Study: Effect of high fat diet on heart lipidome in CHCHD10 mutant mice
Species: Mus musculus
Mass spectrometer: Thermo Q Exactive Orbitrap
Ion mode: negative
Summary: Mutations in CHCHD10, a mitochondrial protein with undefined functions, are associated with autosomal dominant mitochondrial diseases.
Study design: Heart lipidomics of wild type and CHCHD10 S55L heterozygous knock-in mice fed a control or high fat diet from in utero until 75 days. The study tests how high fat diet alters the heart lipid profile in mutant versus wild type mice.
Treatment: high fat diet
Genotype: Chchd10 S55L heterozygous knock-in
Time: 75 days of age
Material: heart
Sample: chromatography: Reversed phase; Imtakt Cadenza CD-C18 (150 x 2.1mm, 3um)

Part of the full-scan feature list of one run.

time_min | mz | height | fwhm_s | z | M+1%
22.61 | 361.8726 | 1.1e5 | 9 | - | -
22.61 | 1350.8415 | 1.1e5 | 9 | - | -
22.61 | 1451.4271 | 1.0e5 | 9 | - | -
22.61 | 362.3702 | 8.7e4 | 6 | - | -
22.63 | 1448.2058 | 5.1e5 | 10 | 1 | 94
22.63 | 1448.2578 | 2.8e5 | 12 | 1 | 106
22.63 | 362.1197 | 1.7e5 | 9 | - | -
22.63 | 1475.4209 | 1.0e5 | 12 | - | -
22.63 | 1531.9185 | 1.0e5 | 14 | - | -
22.65 | 748.4855 | 1.5e5 | 7 | 2 | 60
22.65 | 1432.9382 | 1.4e5 | 13 | - | -
22.65 | 1391.8949 | 1.1e5 | 10 | - | -
22.67 | 736.4865 | 3.2e5 | 8 | 2 | 119
22.67 | 1032.8001 | 1.6e5 | 9 | 1 | 71
22.67 | 1485.9101 | 1.4e5 | 16 | 1 | 115
22.69 | 849.4684 | 2.0e5 | 8 | 1 | 47
22.69 | 1438.9737 | 9.7e4 | 7 | - | -
22.69 | 1543.8831 | 6.8e4 | 6 | - | -
22.71 | 1446.9544 | 1.8e5 | 20 | - | -
22.71 | 1474.1268 | 1.3e5 | 7 | - | -
22.71 | 695.4656 | 9.7e4 | 10 | - | -
22.71 | 1048.2956 | 9.4e4 | 3 | 2 | 119
22.71 | 726.6607 | 8.6e4 | 6 | - | -
22.71 | 756.6706 | 6.1e4 | 6 | - | -
22.71 | 451.2917 | 5.8e4 | 13 | - | -
22.73 | 1435.9663 | 5.6e5 | 8 | 1 | 82
22.73 | 648.6266 | 3.2e5 | 7 | 1 | 49
22.73 | 720.6514 | 1.5e5 | 9 | 1 | 61
22.73 | 294.1791 | 9.8e4 | 167 | - | -
22.73 | 831.8163 | 9.4e4 | 10 | - | -
22.75 | 684.6063 | 4.6e5 | 8 | 1 | 44
22.75 | 1039.7943 | 4.1e5 | 9 | 1 | 82
22.75 | 1461.9792 | 2.2e5 | 9 | 1 | 80
22.75 | 678.6405 | 1.7e5 | 9 | 1 | 50
22.75 | 1008.8012 | 1.1e5 | 6 | 1 | 58
22.75 | 762.6227 | 8.9e4 | 6 | - | -
22.75 | 960.8046 | 7.6e4 | 5 | - | -
22.75 | 1520.9587 | 7.2e4 | 8 | - | -
22.75 | 1533.9302 | 6.7e4 | 4 | - | -
22.75 | 632.9382 | 5.3e4 | 8 | - | -
22.77 | 474.2854 | 7.2e4 | 21 | - | -
22.79 | 1013.7789 | 3.0e5 | 8 | 1 | 56
22.79 | 652.6248 | 2.3e5 | 9 | 1 | 47
22.79 | 453.2870 | 1.1e5 | 43 | - | -
22.81 | 696.9919 | 8.0e4 | 14 | - | -
22.81 | 407.2814 | 7.6e4 | 42 | - | -
22.81 | 1477.4277 | 5.3e4 | 8 | - | -
22.83 | 725.4900 | 2.7e5 | 9 | - | -
22.83 | 1455.9718 | 2.6e5 | 8 | 1 | 85
22.83 | 1449.7344 | 2.1e5 | 8 | - | -
22.83 | 362.7490 | 2.0e5 | 11 | - | -
22.83 | 1549.8975 | 7.5e4 | 16 | - | -
22.83 | 776.5597 | 7.3e4 | 9 | - | -
22.83 | 1420.9389 | 7.2e4 | 6 | - | -
22.83 | 362.6226 | 6.0e4 | 8 | - | -
22.85 | 724.9877 | 6.2e5 | 8 | 1 | 15
22.85 | 690.0049 | 2.2e5 | 173 | - | -
22.85 | 1452.2329 | 9.4e4 | 21 | - | -
22.85 | 1488.9313 | 6.6e4 | 14 | - | -
22.85 | 367.2633 | 5.3e4 | 6 | - | -
22.86 | 737.4942 | 3.1e5 | 7 | 2 | 94
22.86 | 833.4718 | 2.6e5 | 8 | 1 | 38
22.86 | 801.8069 | 1.8e5 | 11 | 1 | 60
22.86 | 1481.9794 | 1.6e5 | 11 | 1 | 100
22.86 | 221.1547 | 1.0e5 | 122 | - | -
22.86 | 481.3319 | 9.3e4 | 37 | - | -
22.86 | 775.5542 | 6.1e4 | 15 | - | -
22.86 | 242.1757 | 6.0e4 | 18 | - | -
22.88 | 1451.1313 | 3.7e5 | 12 | - | -
22.88 | 695.9956 | 1.8e5 | 305 | - | -
22.88 | 473.2820 | 1.8e5 | 31 | - | -
22.88 | 740.6770 | 9.2e4 | 9 | 1 | 56
22.88 | 917.8908 | 9.1e4 | 7 | 1 | 52
22.88 | 1476.2423 | 8.9e4 | 7 | - | -
22.88 | 821.5643 | 8.2e4 | 11 | - | -
22.88 | 1478.1531 | 7.4e4 | 9 | - | -
22.88 | 369.0013 | 7.1e4 | 11 | - | -
22.88 | 459.3268 | 6.9e4 | 66 | - | -
22.88 | 369.2523 | 6.6e4 | 9 | - | -
22.88 | 610.5612 | 6.5e4 | 5 | - | -
22.88 | 1452.4497 | 6.1e4 | 9 | - | -
22.90 | 293.1761 | 4.6e5 | 235 | - | -
22.90 | 1527.0104 | 3.3e5 | 19 | - | -
22.90 | 1437.9788 | 2.8e5 | 13 | 1 | 85
22.90 | 1476.1450 | 1.7e5 | 7 | - | -
22.90 | 1166.9899 | 6.2e4 | 16 | - | -
22.90 | 859.4891 | 5.8e4 | 5 | - | -
22.90 | 779.5798 | 5.8e4 | 6 | - | -
22.90 | 1513.9470 | 5.5e4 | 11 | 1 | 82
22.92 | 708.6509 | 5.3e5 | 12 | 1 | 52
22.92 | 725.6419 | 6.9e4 | 9 | - | -
22.94 | 666.6401 | 6.7e4 | 6 | 1 | 43
22.94 | 1535.9492 | 6.3e4 | 13 | - | -
22.96 | 1528.0187 | 2.2e5 | 21 | 1 | 65
22.96 | 1431.9708 | 1.6e5 | 12 | 1 | 104
22.96 | 832.6062 | 1.2e5 | 31 | - | -
22.96 | 1447.7753 | 5.9e4 | 19 | - | -
22.98 | 1433.9859 | 3.3e5 | 14 | 1 | 91
22.98 | 766.5400 | 2.2e5 | 88 | - | -
22.98 | 742.5390 | 1.6e5 | 16 | 1 | 47
22.98 | 792.5541 | 1.4e5 | 16 | 1 | 39
22.98 | 1373.9509 | 8.2e4 | 9 | 1 | 106
23.00 | 1407.9707 | 5.0e5 | 12 | 1 | 86
23.00 | 873.8634 | 5.9e4 | 9 | 1 | 66
23.02 | 1457.9829 | 3.3e5 | 16 | 1 | 88
23.02 | 363.0019 | 9.0e4 | 12 | - | -
23.04 | 1399.9637 | 5.7e5 | 14 | 1 | 100
23.04 | 1198.8773 | 2.6e5 | 9 | 1 | 71
23.04 | 1452.8070 | 2.0e5 | 11 | - | -
23.04 | 1453.1858 | 1.9e5 | 12 | 1 | 44
23.04 | 1224.8918 | 1.4e5 | 8 | 1 | 67
23.04 | 1478.8163 | 8.7e4 | 9 | - | -
23.04 | 363.2531 | 8.0e4 | 11 | - | -
23.04 | 1489.9422 | 7.7e4 | 22 | 1 | 58
23.04 | 299.2591 | 6.9e4 | 131 | - | -
23.04 | 1452.7534 | 6.0e4 | 11 | 2 | 107
23.06 | 725.9955 | 1.7e5 | 11 | - | -
23.06 | 739.0030 | 8.3e4 | 7 | 2 | 50
23.06 | 726.4979 | 7.2e4 | 9 | - | -
23.06 | 833.6096 | 6.3e4 | 16 | - | -
23.06 | 784.7027 | 5.9e4 | 9 | 1 | 39
23.06 | 1567.9712 | 5.5e4 | 12 | - | -
23.08 | 1483.9983 | 4.8e5 | 9 | 1 | 91
23.08 | 1452.1389 | 1.9e5 | 22 | 1 | 100
23.08 | 1479.2044 | 8.8e4 | 9 | - | -
23.08 | 1479.1672 | 6.6e4 | 11 | - | -
23.08 | 1510.0134 | 5.3e4 | 12 | - | -
23.10 | 794.6218 | 3.5e5 | 15 | 1 | 55
23.10 | 722.6666 | 1.4e5 | 9 | 1 | 54
23.10 | 1041.8099 | 8.3e4 | 8 | 1 | 63
23.10 | 1242.9045 | 6.9e4 | 9 | 1 | 95
23.10 | 774.5448 | 6.4e4 | 90 | - | -
23.12 | 1466.0042 | 5.1e5 | 9 | 1 | 100
23.12 | 1439.9986 | 2.0e5 | 15 | 1 | 87
23.12 | 1530.0359 | 8.4e4 | 25 | - | -
23.12 | 1413.9845 | 7.8e4 | 15 | 1 | 81
23.14 | 1459.9985 | 3.9e5 | 17 | 1 | 84
23.14 | 1492.0306 | 1.0e5 | 12 | 1 | 107
23.14 | 380.2718 | 8.5e4 | 70 | - | -
23.14 | 680.6557 | 6.5e4 | 8 | 1 | 44
23.16 | 1409.9822 | 2.8e5 | 20 | 1 | 71
23.16 | 843.8542 | 1.3e5 | 11 | - | -
23.16 | 1537.9721 | 5.7e4 | 39 | - | -
23.16 | 847.6612 | 5.3e4 | 7 | 1 | 70
23.18 | 1100.8258 | 6.7e4 | 11 | 1 | 85
23.20 | 1375.9629 | 9.2e4 | 12 | 1 | 94
23.22 | 691.0017 | 6.3e5 | 315 | - | -
23.22 | 694.9949 | 4.9e5 | 315 | - | -
23.22 | 379.2689 | 3.7e5 | 322 | - | -
23.22 | 1462.0131 | 2.3e5 | 20 | - | -
23.22 | 790.5401 | 1.5e5 | 119 | 1 | 52
23.22 | 1411.9959 | 1.3e5 | 18 | 1 | 52
23.22 | 831.5961 | 1.1e5 | 79 | - | -
23.22 | 854.5921 | 9.3e4 | 77 | 1 | 60
23.22 | 844.8575 | 8.1e4 | 11 | 1 | 28
23.22 | 1167.9515 | 7.3e4 | 12 | 1 | 101
23.22 | 1536.9691 | 5.4e4 | 43 | - | -
23.22 | 1453.8176 | 5.4e4 | 10 | 3 | 144
23.24 | 1507.0438 | 4.8e5 | 11 | 1 | 42
23.24 | 1486.0111 | 3.5e5 | 18 | 1 | 78
23.24 | 1076.8269 | 1.2e5 | 11 | 1 | 68
23.24 | 768.7092 | 9.3e4 | 11 | 1 | 54
23.24 | 915.9127 | 5.6e4 | 12 | 1 | 78
23.24 | 711.6259 | 5.4e4 | 19 | 1 | 55
23.26 | 724.6827 | 7.3e4 | 10 | 1 | 41
23.28 | 1226.9099 | 2.0e5 | 10 | 1 | 81
23.28 | 1512.0309 | 6.4e4 | 12 | 1 | 81
23.30 | 1442.0130 | 1.9e5 | 13 | 1 | 83
23.30 | 265.1480 | 1.3e5 | 98 | - | -
23.30 | 298.1567 | 5.9e4 | 264 | - | -
23.32 | 1052.8275 | 1.8e5 | 11 | 1 | 59
23.32 | 312.1725 | 1.8e5 | 274 | - | -
23.32 | 1469.0308 | 1.6e5 | 10 | 1 | 38
23.32 | 1463.0195 | 1.5e5 | 19 | - | -
23.32 | 1489.0345 | 1.0e5 | 18 | 1 | 62
23.32 | 1534.9529 | 6.6e4 | 42 | - | -
23.32 | 1415.9970 | 5.8e4 | 13 | 1 | 87
23.32 | 600.8968 | 5.3e4 | 48 | - | -
23.34 | 634.8819 | 2.1e5 | 48 | - | -
23.34 | 633.8858 | 9.6e4 | 48 | - | -
23.34 | 632.8866 | 8.9e4 | 48 | - | -
23.36 | 1439.0202 | 2.2e5 | 18 | - | -
23.36 | 340.2036 | 1.3e5 | 268 | - | -
23.36 | 602.8920 | 1.1e5 | 60 | 1 | 42
23.36 | 881.4776 | 8.6e4 | 7 | - | -
23.36 | 636.8792 | 6.0e4 | 44 | 1 | 39
23.38 | 1169.9695 | 1.2e5 | 12 | 1 | 93
23.38 | 872.7727 | 5.4e4 | 7 | 1 | 52
23.40 | 1465.0367 | 7.5e4 | 12 | - | -
23.42 | 297.1532 | 2.9e5 | 275 | - | -
23.42 | 885.9016 | 1.1e5 | 8 | 1 | 65
23.42 | 782.7251 | 5.3e4 | 8 | 1 | 48
23.46 | 1509.0598 | 9.0e4 | 28 | 1 | 50
23.46 | 1460.0353 | 8.0e4 | 6 | - | -
23.48 | 1418.0133 | 8.8e4 | 11 | 1 | 86
23.52 | 1171.9835 | 8.5e4 | 19 | 1 | 92
23.52 | 1054.8424 | 6.0e4 | 13 | 1 | 67
23.54 | 796.7412 | 6.1e4 | 10 | 1 | 54
23.56 | 752.7146 | 5.7e4 | 10 | 1 | 53
23.58 | 231.9318 | 2.7e5 | 116 | - | -
